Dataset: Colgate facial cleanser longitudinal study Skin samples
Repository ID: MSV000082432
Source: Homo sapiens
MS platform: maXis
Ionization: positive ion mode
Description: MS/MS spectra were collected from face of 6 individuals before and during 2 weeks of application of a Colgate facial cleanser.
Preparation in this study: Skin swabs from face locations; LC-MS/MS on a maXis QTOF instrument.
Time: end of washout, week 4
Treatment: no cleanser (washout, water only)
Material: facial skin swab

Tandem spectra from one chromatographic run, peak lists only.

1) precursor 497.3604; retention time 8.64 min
msms = [(113.0592, 154), (147.0817, 80), (175.1377, 100), (177.1679, 125), (180.1104, 107), (195.0997, 180), (196.1035, 103), (198.0684, 78), (199.0879, 75), (233.1106, 97), (249.1486, 254), (253.2300, 100), (259.1647, 87), (262.1561, 85), (269.2273, 80), (295.1626, 90), (297.1695, 82), (329.2506, 83), (339.2291, 107), (351.1864, 94), (355.2545, 100), (356.2606, 123), (385.3128, 96), (399.2928, 122), (481.4109, 83), (495.3048, 93), (495.3938, 101), (497.3574, 999)]

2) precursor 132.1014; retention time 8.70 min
msms = [(86.0959, 317), (87.0987, 86), (121.9642, 135), (132.0994, 999)]

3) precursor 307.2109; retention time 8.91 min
msms = [(123.0820, 128), (137.0088, 226), (155.0158, 206), (163.0706, 219), (171.0110, 263), (171.0508, 61), (171.0880, 51), (175.1337, 196), (182.1937, 233), (206.1221, 172), (223.1219, 125), (232.1550, 61), (239.1098, 149), (251.0893, 88), (288.8850, 192), (290.2073, 67), (291.2354, 138), (305.1740, 125), (305.2144, 132), (307.2095, 999)]

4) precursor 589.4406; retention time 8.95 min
msms = [(99.0831, 62), (101.0968, 145), (115.1135, 734), (116.1167, 221), (117.0905, 999), (142.1667, 57), (173.1520, 965), (174.1568, 143), (175.1320, 745), (176.1351, 141), (177.1670, 69), (193.1893, 62), (231.1723, 84), (231.1962, 314), (233.1756, 387), (234.1810, 152), (245.1466, 62), (251.1264, 66), (291.2066, 59), (305.1626, 63), (307.2523, 62), (310.3122, 100), (349.2558, 89), (407.2972, 67), (419.3753, 75), (523.4042, 81), (587.4304, 130), (589.4346, 248)]

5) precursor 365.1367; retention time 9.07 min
msms = [(179.1155, 694), (243.0997, 597), (263.1538, 645), (277.1865, 414), (283.2672, 524), (292.1779, 378), (296.2118, 536), (305.1294, 414), (309.9007, 134), (317.2098, 341), (349.1122, 231), (363.1107, 341), (363.1681, 999)]

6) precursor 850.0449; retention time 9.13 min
msms = [(116.0786, 46), (163.1153, 43), (167.1151, 48), (199.1526, 42), (199.1661, 62), (207.1340, 53), (225.1280, 47), (248.9157, 42), (259.9487, 42), (280.2371, 50), (297.2756, 51), (339.1819, 52), (379.2904, 49), (387.2307, 72), (543.9625, 97), (551.3330, 47), (563.9651, 85), (655.9698, 122), (675.9659, 63), (676.0072, 105), (676.9898, 83), (807.9955, 999), (809.0145, 206), (810.0000, 58), (829.6499, 49), (847.5833, 44), (847.6385, 70), (850.0518, 393)]

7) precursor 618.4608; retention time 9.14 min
msms = [(101.0952, 90), (115.0723, 181), (115.1107, 654), (116.1188, 79), (117.0897, 886), (173.1530, 999), (174.1560, 103), (175.1329, 554), (193.1435, 89), (219.1388, 93), (231.2001, 118), (233.1737, 501), (235.1714, 97), (266.9911, 74), (267.9468, 90), (291.2174, 88), (325.1339, 71), (329.1568, 102), (349.2570, 75), (349.9589, 93), (408.3051, 82), (458.0045, 82), (475.9863, 113), (483.3570, 84), (500.3858, 89), (540.0107, 185), (615.5022, 90), (616.4872, 102)]

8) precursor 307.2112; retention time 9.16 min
msms = [(121.0160, 155), (123.1103, 100), (124.0851, 157), (137.0098, 238), (153.0105, 140), (155.1036, 138), (169.0827, 157), (169.1207, 114), (171.0124, 164), (199.1492, 78), (231.0936, 121), (273.3384, 43), (291.0962, 126), (305.2002, 112), (307.2143, 999)]

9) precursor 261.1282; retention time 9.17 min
msms = [(203.1346, 359), (244.0668, 999), (244.1241, 796)]

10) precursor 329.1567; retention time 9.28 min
msms = [(135.1161, 334), (137.0568, 238), (139.1418, 216), (159.1165, 330), (165.0498, 317), (179.1010, 220), (181.0784, 286), (183.0630, 533), (194.1239, 158), (217.8764, 167), (251.1658, 255), (255.1190, 246), (270.2775, 198), (271.1217, 273), (282.0683, 216), (282.2821, 229), (286.2941, 145), (307.2233, 246), (309.1962, 330), (311.2369, 233), (313.2340, 145), (329.1570, 999)]

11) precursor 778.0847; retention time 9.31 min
msms = [(209.1583, 54), (210.1291, 59), (223.0619, 59), (247.1324, 56), (255.2295, 166), (269.2470, 90), (285.0085, 79), (297.9318, 57), (299.0612, 60), (307.9731, 55), (317.2089, 65), (355.0697, 97), (371.1070, 118), (373.1076, 57), (409.9406, 73), (429.9551, 160), (445.1321, 89), (460.3396, 68), (521.9623, 91), (561.9672, 84), (635.9642, 63), (679.4570, 53), (693.9925, 999), (694.9916, 92), (695.9941, 75), (736.0504, 115), (776.5530, 52), (778.0786, 225)]

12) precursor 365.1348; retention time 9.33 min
msms = [(111.0795, 462), (114.9582, 344), (136.0085, 151), (139.0762, 353), (165.0882, 437), (219.1009, 252), (233.1096, 277), (237.1136, 462), (247.0940, 361), (260.0035, 277), (263.8695, 151), (265.0714, 286), (267.1607, 370), (279.1611, 386), (287.1285, 277), (293.2070, 336), (305.1332, 790), (307.1543, 999), (335.1346, 336), (363.1834, 537), (363.2063, 689)]

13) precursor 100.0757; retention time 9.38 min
msms = [(90.9474, 155), (100.0751, 999)]

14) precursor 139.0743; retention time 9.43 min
msms = [(137.0154, 168), (139.0742, 999)]

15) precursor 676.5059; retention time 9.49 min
msms = [(99.0817, 52), (101.0995, 89), (115.0725, 112), (115.1115, 652), (117.0911, 697), (157.1208, 43), (173.1192, 74), (173.1535, 999), (174.1566, 104), (175.1330, 927), (176.1328, 113), (203.1579, 49), (207.0962, 46), (231.1956, 104), (232.1982, 46), (233.1755, 585), (234.1755, 125), (267.2232, 63), (289.2431, 84), (291.2193, 186), (292.2189, 94), (293.2283, 50), (349.2615, 135), (350.2583, 67), (407.2987, 131), (425.3127, 48), (465.3418, 52), (523.3754, 46)]

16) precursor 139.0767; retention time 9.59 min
msms = [(138.1116, 109), (139.0742, 999), (139.0919, 258)]

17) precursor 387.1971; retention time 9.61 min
msms = [(123.0849, 226), (139.0738, 129), (141.0957, 168), (167.1066, 152), (173.1309, 262), (191.0065, 158), (193.9864, 120), (207.0295, 317), (221.1243, 178), (223.0609, 999), (225.0409, 307), (226.0489, 178), (257.1909, 129), (281.0508, 139), (285.2166, 149), (297.0830, 475), (299.0740, 230), (303.1442, 175), (329.2354, 155), (333.2644, 184), (339.2646, 181), (341.1813, 123), (359.0674, 155), (369.0771, 210), (385.2052, 259), (385.2588, 369), (385.2883, 301), (387.2006, 934)]

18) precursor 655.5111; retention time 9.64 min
msms = [(99.0794, 96), (123.0358, 116), (123.1160, 67), (125.0815, 124), (170.1150, 63), (172.1039, 107), (173.1581, 110), (195.1680, 91), (200.1740, 102), (213.1201, 83), (254.0698, 100), (272.1815, 61), (279.2410, 94), (282.1400, 94), (293.1329, 83), (296.0899, 69), (326.3044, 71), (351.1362, 66), (402.2452, 61), (404.2903, 60), (414.3763, 55), (459.3011, 72), (533.3269, 60), (652.5744, 77), (653.2873, 82), (653.4940, 246), (653.5374, 93), (655.5057, 999)]

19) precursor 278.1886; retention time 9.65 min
msms = [(91.0538, 617), (105.0689, 348), (123.0785, 191), (151.0956, 256), (155.1031, 112), (179.0901, 153), (191.0830, 245), (205.0991, 170), (215.1733, 191), (219.0997, 153), (230.1497, 123), (233.1337, 225), (233.2302, 143), (234.1401, 198), (250.0608, 61), (260.1540, 126), (261.2212, 140), (261.8965, 150), (278.1858, 999)]

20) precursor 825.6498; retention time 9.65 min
msms = [(125.0726, 69), (139.0794, 41), (173.1544, 48), (175.1387, 71), (177.1091, 40), (223.1596, 52), (228.2064, 51), (236.1590, 57), (253.2188, 40), (255.2446, 48), (263.1018, 61), (265.1353, 44), (267.2225, 50), (269.2430, 139), (291.2211, 75), (295.1418, 51), (295.2617, 40), (423.3264, 43), (435.3224, 41), (457.2499, 56), (463.2207, 42), (477.2819, 59), (585.5071, 44), (601.4285, 71), (809.6141, 52), (822.0062, 51), (823.6128, 118), (825.6436, 999)]

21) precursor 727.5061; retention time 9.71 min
msms = [(115.1120, 50), (117.0897, 16), (173.1528, 114), (214.1529, 22), (231.1969, 42), (232.2001, 14), (233.1744, 21), (243.1698, 39), (255.1583, 15), (272.1977, 21), (289.2364, 13), (307.2634, 17), (313.1894, 19), (330.2326, 12), (331.2197, 14), (338.7272, 13), (371.2489, 17), (427.3029, 16), (429.2838, 14), (487.3119, 13), (543.3978, 16), (724.5485, 37), (725.0275, 115), (725.5377, 155), (727.5049, 999)]

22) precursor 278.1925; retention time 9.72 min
msms = [(113.0912, 152), (120.1106, 42), (121.1029, 110), (141.0683, 89), (166.0910, 56), (191.0802, 87), (205.1160, 59), (216.0736, 33), (225.1236, 120), (234.1401, 94), (260.1629, 77), (278.1892, 999)]

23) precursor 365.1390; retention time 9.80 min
msms = [(101.0593, 84), (115.0754, 80), (156.0585, 22), (179.0995, 64), (181.0849, 52), (235.1013, 55), (265.1329, 69), (286.2249, 65), (297.1274, 57), (305.2426, 22), (307.1855, 44), (322.1731, 51), (363.1429, 96), (363.1704, 110), (363.2398, 79), (365.1380, 999)]

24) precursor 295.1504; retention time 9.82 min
msms = [(90.9759, 167), (92.0400, 58), (127.0748, 212), (138.0332, 206), (149.1332, 180), (155.1039, 225), (195.1001, 180), (210.1146, 215), (223.0876, 202), (235.0930, 206), (237.0813, 180), (237.1085, 167), (272.9806, 151), (277.1421, 93), (293.1262, 125), (293.2140, 157), (295.1530, 999)]

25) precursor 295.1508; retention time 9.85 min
msms = [(81.0673, 145), (93.0739, 182), (158.0856, 35), (169.0470, 95), (186.1391, 112), (193.0832, 134), (195.0970, 72), (201.1418, 37), (209.0803, 143), (221.1155, 105), (227.1845, 37), (234.0947, 101), (235.1251, 186), (235.1710, 110), (236.0958, 56), (236.1301, 79), (237.1064, 66), (255.0095, 95), (276.1894, 77), (279.1581, 110), (293.1369, 277), (293.1711, 294), (295.1500, 999)]

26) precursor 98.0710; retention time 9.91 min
msms = [(80.9364, 138), (98.0709, 999)]

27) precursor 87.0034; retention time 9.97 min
msms = [(87.0040, 999)]

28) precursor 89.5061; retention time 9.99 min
msms = [(78.0000, 99), (78.0738, 67), (78.9988, 75), (81.0123, 23), (81.9364, 122), (86.0044, 63), (87.0031, 999), (88.0049, 80)]

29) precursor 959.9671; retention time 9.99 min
msms = [(219.1407, 31), (227.1324, 22), (266.8896, 21), (298.1602, 23), (337.1078, 25), (343.9967, 21), (353.9302, 25), (357.2033, 26), (395.8333, 25), (448.1663, 25), (455.7320, 22), (465.7398, 24), (498.3224, 23), (558.1098, 31), (578.5727, 32), (584.2782, 24), (588.3287, 22), (600.3533, 22), (601.9789, 25), (635.6145, 25), (644.0302, 22), (700.8872, 20), (825.9776, 64), (880.7115, 18), (924.1533, 27), (926.5585, 22), (958.0231, 37), (959.9674, 999)]
